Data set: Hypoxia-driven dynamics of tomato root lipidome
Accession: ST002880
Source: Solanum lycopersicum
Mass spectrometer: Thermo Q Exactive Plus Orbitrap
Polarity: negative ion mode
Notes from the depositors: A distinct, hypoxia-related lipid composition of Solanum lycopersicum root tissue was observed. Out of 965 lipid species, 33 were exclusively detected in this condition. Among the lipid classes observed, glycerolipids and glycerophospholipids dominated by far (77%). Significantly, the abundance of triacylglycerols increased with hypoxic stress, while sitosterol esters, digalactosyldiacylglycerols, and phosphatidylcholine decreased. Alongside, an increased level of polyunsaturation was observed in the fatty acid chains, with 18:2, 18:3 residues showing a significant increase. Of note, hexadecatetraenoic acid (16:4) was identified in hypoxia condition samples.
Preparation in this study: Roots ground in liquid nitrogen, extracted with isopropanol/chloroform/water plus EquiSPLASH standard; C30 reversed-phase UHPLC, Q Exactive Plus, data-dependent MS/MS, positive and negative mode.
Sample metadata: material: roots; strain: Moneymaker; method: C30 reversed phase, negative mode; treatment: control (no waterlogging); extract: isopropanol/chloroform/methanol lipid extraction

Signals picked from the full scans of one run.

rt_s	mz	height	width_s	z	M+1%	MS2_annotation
1234	132.9221	2.8e6	10	-	-
1234	116.9196	7.9e5	3	-	-
1239	113.9874	5.7e5	5	-	-
1241	794.6126	8.2e5	10	-	-
1242	117.9349	6.1e5	6	-	-
1243	726.6253	9.6e5	9	1	47	C43H84NO7-
1244	132.9221	2.4e6	3	-	-
1245	870.6225	7.5e5	13	1	57	C48H90NO10P [M-H]-
1246	116.9195	6.3e5	3	-	-
1248	113.9874	5.8e5	5	-	-
1250	113.9874	6.0e5	5	-	-
1251	132.9221	2.1e6	12	-	-
1265	116.9194	7.7e5	6	-	-
1266	117.9349	5.8e5	4	-	-
1266	116.9194	7.3e5	4	-	-
1269	113.9874	6.0e5	10	-	-
1270	824.6171	1.4e6	9	1	53	PE 42:3, C47H88NO8P [M-H]-
1275	132.9221	2.7e6	20	-	-
1275	116.9194	8.7e5	8	-	-
1275	226.9779	8.3e5	20	-	-
1275	117.9349	6.5e5	7	-	-
1284	812.6172	2.6e6	10	1	53	PE 41:2, C46H88NO8P [M-H]-
1290	116.9194	7.3e5	4	-	-
1294	779.6209	1.2e6	8	1	26
1294	824.6075	1.1e6	9	-	-
1294	116.9194	9.4e5	6	-	-
1294	145.9224	7.4e5	25	1	10
1296	778.6175	2.5e6	8	-	-
1296	117.9349	6.6e5	7	-	-
1296	710.6301	4.0e6	9	1	47	C43H84NO6-
1296	825.6104	6.1e5	9	-	-
1300	132.9221	2.8e6	25	-	-
1301	117.9349	6.7e5	9	-	-
1305	226.9779	1.0e6	17	1	5
1307	212.9101	1.5e6	24	-	-
1307	116.9194	8.9e5	14	-	-
1308	116.9196	7.9e5	4	-	-
1314	914.6852	1.1e6	11	1	58	PC 42:2, C50H96NO8P [M+HCOO]-
1318	132.9221	1.3e6	6	-	-
1320	113.9874	6.5e5	12	-	-
1322	113.9875	5.7e5	4	-	-
1327	132.9221	2.4e6	10	-	-
1329	116.9194	9.2e5	13	-	-
1329	117.9350	6.4e5	2	-	-
1334	100.9321	1.9e6	16	-	-
1334	145.9224	8.1e5	17	-	-
1335	115.9192	9.2e6	16	-	-
1335	144.9222	7.0e6	17	1	1
1335	116.9271	5.6e6	17	-	-
1335	132.9221	3.3e6	9	-	-
1335	212.9102	1.8e6	16	-	-
1335	116.9195	1.1e6	7	1	8
1335	117.9349	7.9e5	7	-	-
1335	117.9272	6.3e5	17	-	-
1342	857.6508	2.3e6	7	1	57
1349	826.6328	4.2e6	8	1	50	PE 42:2, C47H90NO8P [M-H]-
1349	831.6354	8.4e5	7	1	54
1352	132.9221	6.4e5	2	-	-
1354	132.9221	1.2e6	3	-	-
1360	116.9196	8.1e5	4	-	-
1360	132.9221	3.2e6	7	1	0
1360	100.9321	2.0e6	7	-	-
1363	159.9745	1.3e6	27	-	-
1363	724.6460	1.2e6	8	1	47	C44H86NO6-
1364	100.9321	2.1e6	7	-	-
1367	156.9799	5.7e5	22	-	-
1369	116.9196	1.1e6	4	-	-
1369	117.9272	6.6e5	15	1	8
1371	116.9271	6.2e6	25	-	-
1371	212.9102	2.2e6	25	-	-
1371	116.9195	1.1e6	12	1	9
1371	145.9224	9.5e5	24	1	10
1372	158.9743	1.1e7	27	-	-
1372	115.9192	1.0e7	25	1	0
1372	144.9222	8.2e6	24	1	1
1372	132.9221	3.6e6	19	-	-
1372	100.9321	2.2e6	12	-	-
1372	117.9349	8.9e5	6	-	-
1373	116.9196	9.8e5	3	1	10
1373	117.9350	7.1e5	2	-	-
1379	226.9779	1.2e6	26	-	-
1385	871.6666	7.0e5	9	1	66
1389	857.6509	1.3e6	8	1	56
1397	116.9194	6.0e5	4	-	-
1401	116.9194	8.4e5	5	1	9
1403	132.9221	2.7e6	9	-	-
1403	116.9271	4.8e6	28	1	0
1403	159.9745	1.1e6	29	1	11
1403	117.9349	6.7e5	16	-	-
1404	158.9743	9.7e6	29	1	3
1404	115.9192	8.0e6	15	-	-
1404	144.9222	6.3e6	14	-	-
1404	100.9321	1.8e6	14	-	-
1404	212.9102	1.7e6	13	-	-
1404	116.9194	9.2e5	2	-	-
1404	226.9779	8.2e5	14	1	5
1404	145.9224	7.4e5	14	1	10
1405	113.9875	6.3e5	9	-	-
1408	116.9196	6.0e5	3	-	-
1410	840.6484	1.1e6	10	1	54	PE 43:2, C48H92NO8P [M-H]-
1415	100.9321	1.0e6	2	-	-
1416	116.9195	5.9e5	6	-	-
1419	132.9221	2.5e6	6	-	-
1420	100.9321	1.4e6	7	-	-
1420	116.9195	7.7e5	7	-	-
1421	117.9349	5.9e5	5	-	-
1421	226.9779	1.1e6	8	1	5
1428	859.6665	1.8e6	7	1	56
1435	100.9321	1.0e6	5	-	-
1439	132.9221	2.2e6	7	-	-
1442	226.9779	1.6e6	23	-	-
1442	212.9102	2.3e6	22	-	-
1442	187.0967	7.7e5	11	1	11
1442	113.9875	7.3e5	13	-	-
1442	293.1758	6.7e5	7	1	19	C17H25O4-
1442	145.0494	5.8e5	12	1	6
1445	100.9321	1.7e6	14	-	-
1445	145.9224	7.5e5	23	-	-
1447	132.9221	2.7e6	10	1	0
1448	144.9222	6.5e6	23	-	-
1448	116.9194	9.6e5	5	1	8
1451	158.9743	9.1e6	27	1	3
1451	115.9192	7.9e6	24	-	-
1451	116.9271	4.9e6	25	-	-
1451	132.9221	2.8e6	4	1	0
1451	159.9745	1.1e6	27	1	10
1451	116.9194	9.3e5	9	-	-
1451	117.9349	6.7e5	12	-	-
1451	117.9272	5.8e5	25	-	-
1463	854.6640	1.2e6	8	1	56	PE 44:2, C49H94NO8P [M-H]-
1466	132.9221	1.2e6	4	-	-
1468	113.9874	5.8e5	4	-	-
1471	132.9221	2.3e6	6	-	-
1473	116.9196	7.3e5	5	1	9
1475	117.9349	6.0e5	5	-	-
1479	193.9258	1.5e6	816	-	-
1480	113.9875	6.4e5	10	-	-
1486	115.9192	7.1e6	34	-	-
1486	116.9194	8.1e5	16	-	-
1487	144.9222	5.4e6	34	-	-
1487	132.9221	2.5e6	16	-	-
1487	113.9874	6.9e5	5	-	-
1487	117.9349	6.5e5	13	-	-
1487	100.9321	1.6e6	34	-	-
1487	145.9224	6.6e5	24	-	-
1489	116.9196	7.1e5	3	-	-
1495	226.9779	2.0e6	31	-	-
1495	113.9874	6.9e5	6	-	-
1495	145.9224	6.1e5	10	-	-
1495	132.9221	2.4e6	7	-	-
1495	248.9601	6.8e5	15	1	6
1497	212.9102	2.4e6	32	-	-
1499	116.9194	7.1e5	9	-	-
1500	113.9874	6.9e5	7	-	-
1506	113.9874	5.7e5	8	-	-
1513	132.9221	1.8e6	15	-	-
1514	113.9874	5.8e5	4	-	-
1519	641.5875	1.6e6	7	1	48
1521	116.9194	6.5e5	9	-	-
1524	100.9321	1.4e6	34	-	-
1524	113.9874	7.0e5	14	-	-
1524	117.9349	5.7e5	9	-	-
1527	116.9194	7.0e5	13	-	-
1528	132.9221	2.1e6	21	-	-
1528	258.9006	5.8e5	25	-	-
1528	117.9349	5.7e5	9	-	-
1531	212.9102	2.4e6	25	-	-
1531	226.9779	2.3e6	25	1	5
1531	248.9601	8.7e5	9	-	-
1531	113.9874	5.9e5	2	-	-
1536	132.9221	1.6e6	5	-	-
1542	132.9221	1.4e6	3	-	-
1547	132.9221	1.9e6	5	-	-
1547	113.9874	6.7e5	7	-	-
1548	116.9194	5.8e5	4	-	-
1554	271.0159	9.2e5	13	1	5
1554	197.9623	6.0e5	10	-	-
1558	132.9221	1.8e6	12	-	-
1559	248.9601	1.9e6	11	1	5
1561	113.9874	6.4e5	7	-	-
1563	116.9194	6.1e5	15	-	-
1564	132.9221	2.0e6	7	-	-
1564	113.9874	6.8e5	4	-	-
1565	134.8933	9.2e5	33	-	-
1572	132.9221	2.1e6	7	-	-
1573	258.9005	7.6e5	32	-	-
1576	132.9221	1.8e6	4	-	-
1579	113.9874	6.6e5	14	-	-
1585	113.9874	6.4e5	14	-	-
1593	132.9221	1.6e6	12	-	-
1593	197.9623	8.5e5	10	-	-
1594	248.9601	2.9e6	11	-	-
1594	271.0158	1.2e6	11	1	6
1597	941.7444	8.8e5	5	1	64
1601	113.9874	5.9e5	7	-	-
1603	132.9221	1.4e6	8	-	-
1603	100.9321	9.4e5	14	-	-
1608	197.9623	9.8e5	5	1	2
1608	294.9501	6.3e5	7	-	-
1609	132.9221	1.5e6	5	-	-
